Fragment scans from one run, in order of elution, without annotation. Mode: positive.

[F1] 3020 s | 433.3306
strong (>30%): 127.0331 141.0171 275.0436 289.0577 293.1105 307.1428 320.8795 322.8805
medium (5-30%): 99.0888 148.8965 415.2856
weak (<5%): 318.8520 321.7036 416.3573

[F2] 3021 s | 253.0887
strong (>30%): 194.9961 211.0181 235.1794
medium (5-30%): 151.0931 168.9929 177.0093 193.0610 197.1631 207.2053 209.2113 217.2401 236.1103
weak (<5%): 179.1717 211.7959

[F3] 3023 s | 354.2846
strong (>30%): 103.0790 175.0565 337.2349
medium (5-30%): 336.3188
weak (<5%): 309.2185

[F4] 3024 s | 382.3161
strong (>30%): 103.0432 174.9996
medium (5-30%): 337.2992 364.2199 365.2693
weak (<5%): 323.3396

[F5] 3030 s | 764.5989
strong (>30%): 623.4928
medium (5-30%): 184.0022 579.5472 706.5085
weak (<5%): 719.4934

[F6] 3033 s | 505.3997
strong (>30%): 460.3894 487.5490
medium (5-30%): 195.0463 197.1244 283.2877 405.2959 417.4488 431.3327 442.3089 445.4595 446.1748 447.4945 459.4300 469.2096 486.5061 488.4894 489.4216 497.5327

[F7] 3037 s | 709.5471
strong (>30%): 184.0732 185.0769 186.0776
medium (5-30%): 124.9998
weak (<5%): 187.0809

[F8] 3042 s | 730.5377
strong (>30%): 184.0115 671.4973
medium (5-30%): 184.9305 547.5225 670.5481 712.6354

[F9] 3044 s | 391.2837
strong (>30%): 113.0561 148.9692 279.0936
medium (5-30%): 71.0995 166.9758 260.9879 373.2845

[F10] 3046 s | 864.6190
strong (>30%): 146.9814 184.0728 545.4536
medium (5-30%): 140.8916 156.0644 183.8058 207.9980 221.9919 229.0387 237.0622 240.2009 396.0486 440.9159 474.5024 523.4692 669.4447 728.5265 773.8817

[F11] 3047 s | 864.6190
strong (>30%): 679.7028 728.5796
medium (5-30%): 651.5923 681.6105 729.6125 779.6772 783.8149 801.8042 804.5054 806.7119 846.7458
weak (<5%): 770.7462 777.7125 805.5360

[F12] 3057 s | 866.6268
strong (>30%): 681.6400 808.6014 848.6686
medium (5-30%): 581.2512 593.6354 625.6155 728.5681 729.9600 730.7565 779.6313 785.4158 803.3623 806.5549 807.4990 822.5935 830.6193 834.7039 849.6581

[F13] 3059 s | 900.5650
strong (>30%): 706.6082
medium (5-30%): 404.3438 514.4616 715.6844 754.6300 837.7908 841.6016 882.7722 883.7245
weak (<5%): 842.6370

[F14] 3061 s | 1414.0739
strong (>30%): 706.5925 707.6346 708.5994
medium (5-30%): 720.6687 721.6428 722.6691 890.7537 1354.9622
weak (<5%): 889.8650 891.8654

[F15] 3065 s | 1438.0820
strong (>30%): 706.5724 707.5878 732.5824 733.5809
medium (5-30%): 720.6339 721.5793 746.6317 747.6357 889.6472 890.7977 916.6779 1380.1323
weak (<5%): 734.2513 915.6479

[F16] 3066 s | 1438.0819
strong (>30%): 706.5929 732.5880
medium (5-30%): 720.6224 746.6141 889.6118 915.6732 1379.1810

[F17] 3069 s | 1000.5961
strong (>30%): 982.8922
medium (5-30%): 565.6149 577.5565 628.6471 645.5238 744.5459 753.6934 817.6543 828.7999 857.5397 872.1836 886.8679 891.1354 892.5405 902.7733 941.8527 956.5282 965.3569

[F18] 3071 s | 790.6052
strong (>30%): 605.6443 732.6388
medium (5-30%): 184.0977 649.5953 772.7704

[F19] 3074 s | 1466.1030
strong (>30%): 732.6158 733.6006 734.5718
medium (5-30%): 746.6127 747.6132 748.6085 916.6779 1407.1163

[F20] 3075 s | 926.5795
strong (>30%): 319.1226 516.6796 583.6279 649.7555 712.3553 720.6226 741.6012 807.6066 867.6431 868.7179 908.7782
medium (5-30%): 478.5273 628.2808 652.5511 653.5876 732.6809 795.5439 844.7925

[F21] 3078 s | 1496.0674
strong (>30%): 732.7343 748.6313 764.6091 1129.8301
medium (5-30%): 542.5936 696.6243 734.5798 747.7078 755.5723 763.6497 778.9144 790.7579 913.7625 1032.7885 1130.5394 1210.1461 1322.1030 1466.2344

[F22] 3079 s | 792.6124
strong (>30%): 607.5917 623.5233 651.5577 734.6311
medium (5-30%): 183.9879 605.6404 606.5885 733.4501 774.6411 775.6588

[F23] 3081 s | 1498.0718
strong (>30%): 732.6348 765.7683 766.6677 1132.7980
medium (5-30%): 733.7052 734.7507 746.6071 747.9476 748.6467 754.5985 780.4000 808.6279 915.8058 948.6401 1130.8840 1439.1572 1459.9855 1480.7303

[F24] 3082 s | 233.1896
strong (>30%): 215.2381 216.1855
medium (5-30%): 123.1348 137.1358 139.1848 142.8433 146.0940 163.1925 173.0752 175.1069 176.2070 187.1566 205.0930 217.2561
weak (<5%): 121.1383 128.9430 177.1805 199.2184

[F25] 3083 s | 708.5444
strong (>30%): 184.0731
medium (5-30%): 185.0768 186.0775

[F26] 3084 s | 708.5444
strong (>30%): 183.9664 184.9525
medium (5-30%): 185.9916

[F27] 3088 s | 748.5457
strong (>30%): 184.0570 689.5825 730.6183
medium (5-30%): 362.2604 364.2807 388.2943 565.5549 688.5890 690.5635
weak (<5%): 607.6064

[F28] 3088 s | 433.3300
strong (>30%): 98.9841 149.0231
medium (5-30%): 208.9528 210.9498

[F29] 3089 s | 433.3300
strong (>30%): 127.0497 141.0760 275.0727 289.0881 293.1954 320.8958 322.9166
medium (5-30%): 85.1040 99.0225 149.0108 208.9760 210.9704 307.1422 318.9321 321.9563 415.4510 416.3716

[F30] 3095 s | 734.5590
strong (>30%): 184.0061
medium (5-30%): 185.0063 186.0130

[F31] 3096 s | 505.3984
strong (>30%): 447.3035 460.3840 487.3279 488.3333
medium (5-30%): 123.1386 181.1360 184.0261 240.1183 279.1927 283.0408 417.0899 431.1712 442.2927 445.3670 446.2102 459.5207 489.1349 496.8906

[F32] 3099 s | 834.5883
strong (>30%): 183.9958
medium (5-30%): 184.9882 649.5332 816.6953 834.5833
weak (<5%): 186.0143 747.5112

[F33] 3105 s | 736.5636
strong (>30%): 184.0731 185.0767 186.0775
medium (5-30%): 187.0809

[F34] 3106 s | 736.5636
strong (>30%): 184.0007 185.0175 185.9933
medium (5-30%): 187.0224

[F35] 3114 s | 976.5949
strong (>30%): 958.8524
medium (5-30%): 348.1951 353.1599 461.3605 508.3297 623.5386 630.3544 735.7183 737.7689 748.6095 754.7325 755.6057 852.8103 888.9918 913.8374 917.5679 940.6750 944.7981

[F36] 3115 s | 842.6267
strong (>30%): 657.6369 784.6343
medium (5-30%): 655.6404 656.6238 782.5540 783.6317 824.7180 825.5460
weak (<5%): 184.0657 785.3342

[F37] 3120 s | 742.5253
strong (>30%): 184.0730 601.5093
medium (5-30%): 313.2735 314.2766 315.2795 599.5029 600.5054
weak (<5%): 95.0855 203.1792

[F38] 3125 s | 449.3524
strong (>30%): 141.0461 142.0751 289.1441 290.1443 291.1294 308.1623 309.2514 431.3558
medium (5-30%): 85.0787 99.1223 100.1149 143.1733 149.0983 307.2598 389.3745 404.2469 432.2574 433.1387

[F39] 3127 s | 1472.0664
strong (>30%): 690.6935 739.7052 740.7554 753.4866 754.6063 779.6937 803.4506 915.6769 1212.0115 1369.2351 1406.2095 1429.2926 1435.8821 1440.0160 1454.1467
medium (5-30%): 463.1176 732.6818 1413.8849

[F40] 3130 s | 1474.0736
strong (>30%): 732.5405 742.7310 746.5712 783.0105
medium (5-30%): 594.5386 649.5820 683.5165 729.6459 734.8702 754.7643 757.7981 784.5990 829.7098 901.6884 916.8798 1038.0474 1262.9830 1387.9525

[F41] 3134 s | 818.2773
strong (>30%): 281.0251 371.1103 429.0912 503.1248 741.2509
medium (5-30%): 184.1695 267.0313 341.0374 355.0862 445.1677 519.1848 633.6973 676.7034 677.7161 740.5908 755.2274 759.6567 800.7026

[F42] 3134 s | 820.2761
strong (>30%): 505.1660 743.3019 761.6196
medium (5-30%): 184.0578 281.1394 283.0943 355.2031 357.1146 371.1424 429.1840 430.2823 431.1952 503.2859 504.2312 521.2739 742.6543 757.2830 760.5637

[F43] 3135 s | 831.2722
strong (>30%): 146.9818 184.0731
medium (5-30%): 124.9999 647.4983
weak (<5%): 185.0768

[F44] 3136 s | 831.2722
strong (>30%): 771.5481 772.5146
medium (5-30%): 647.5666 648.5806 770.6338
weak (<5%): 184.0029 812.6901

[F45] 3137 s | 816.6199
strong (>30%): 631.6375 675.5870 758.7078
medium (5-30%): 184.0012 630.7539 798.7416
weak (<5%): 757.5702

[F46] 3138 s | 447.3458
strong (>30%): 141.0786 289.0471 307.1437
medium (5-30%): 99.0743 148.9713

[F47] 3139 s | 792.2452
strong (>30%): 505.1768 650.5850 651.5940 743.0701
medium (5-30%): 184.0257 281.1107 371.1534 373.2195 429.1757 430.1212 431.1505 446.1476 447.1601 503.2086 504.2220 606.6934 649.6876 757.2472

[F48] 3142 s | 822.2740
strong (>30%): 762.5535 763.5851 804.6240
medium (5-30%): 183.9796 357.1437 431.2281 447.0334 505.1169 506.2076 507.1490 605.6514 639.6368 681.6147 745.2371 759.1339 761.5500 764.4958 803.6609

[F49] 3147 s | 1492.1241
strong (>30%): 732.6130 733.6173 734.6216 758.6385 759.6161 760.6149
medium (5-30%): 746.7004 747.6129 748.6138 772.6272 773.6381 774.6421 942.7871 1433.2565
weak (<5%): 916.7565 917.7452

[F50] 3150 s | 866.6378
strong (>30%): 681.6199 781.6058 808.6797 848.7574
medium (5-30%): 184.0797 593.6935 650.6383 655.6773 725.6172 754.7625 784.5426 803.7941 806.6381 807.5618 809.7083 847.8549 849.7285 857.9541

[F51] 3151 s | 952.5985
strong (>30%): 687.9033 892.8275 934.9508 935.7229
medium (5-30%): 354.0808 458.3174 577.3238 603.7396 621.6061 700.9669 707.5020 710.4716 754.7617 755.8318 809.7311 834.6927 920.8707 933.8088

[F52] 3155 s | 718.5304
strong (>30%): 577.5778
medium (5-30%): 184.0472 549.5227 575.6107 576.6511

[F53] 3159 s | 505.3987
strong (>30%): 459.4636 460.3698 487.4948
medium (5-30%): 111.1142 151.1455 184.1520 193.1689 283.1300 347.0299 357.3249 359.3962 417.1432 442.3601 446.4377 447.5104 461.3644 488.3538 497.0063

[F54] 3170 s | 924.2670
strong (>30%): 429.1903 888.6681 889.3640
medium (5-30%): 267.1404 281.0969 325.0096 341.0012 355.1523 371.1206 445.1807 503.2419 504.4444 642.5215 651.1908 864.4086 890.1003 905.8619 906.8745

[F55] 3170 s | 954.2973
strong (>30%): 340.9839 355.0479 356.0430 371.1936 429.1507 430.1803 431.0897 891.2543
medium (5-30%): 250.9764 269.0200 326.0666 342.9344 357.0401 371.9852 373.0530 447.1588 503.2984 889.5638

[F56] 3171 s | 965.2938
strong (>30%): 689.6998 719.5270 782.6628 783.6564 813.8938 875.8561 877.5255 905.9242 911.9037 919.6323 929.7794 948.0150 948.7168
medium (5-30%): 552.4546 643.4991 777.7244 781.7756 867.9878

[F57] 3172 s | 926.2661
strong (>30%): 431.1645 891.1030
medium (5-30%): 281.1138 342.9706 354.9855 357.1960 371.1588 373.1663 428.9958 430.1214 445.2755 599.9181 610.4360 653.2466 681.9391 780.7725 889.2319 909.2064

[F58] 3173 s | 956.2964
strong (>30%): 357.1403 429.1458 431.2024 432.5162 433.2712 780.6332 893.3619
medium (5-30%): 329.0331 341.0844 342.0140 356.1014 446.1858 447.1481 449.2056 505.3339 748.6608 892.3743 938.7577

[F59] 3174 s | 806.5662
strong (>30%): 183.9372 746.5383 747.5386
medium (5-30%): 622.5122 623.5197 745.7107
weak (<5%): 788.6584

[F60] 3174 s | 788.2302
strong (>30%): 184.0730 647.4991
medium (5-30%): 120.9660 164.0080 185.0766 339.2889 625.5164 745.4767

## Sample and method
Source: Mus musculus
Instrument: LTQ Orbitrap Velos Pro
Preparation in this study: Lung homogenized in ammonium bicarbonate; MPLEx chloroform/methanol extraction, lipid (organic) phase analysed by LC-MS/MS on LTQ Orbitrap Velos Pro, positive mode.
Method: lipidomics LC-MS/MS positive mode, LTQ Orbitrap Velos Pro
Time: 1 days
Material: lung
Project: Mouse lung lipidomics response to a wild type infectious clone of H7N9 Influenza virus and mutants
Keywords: omics, lipidomics, H7N9
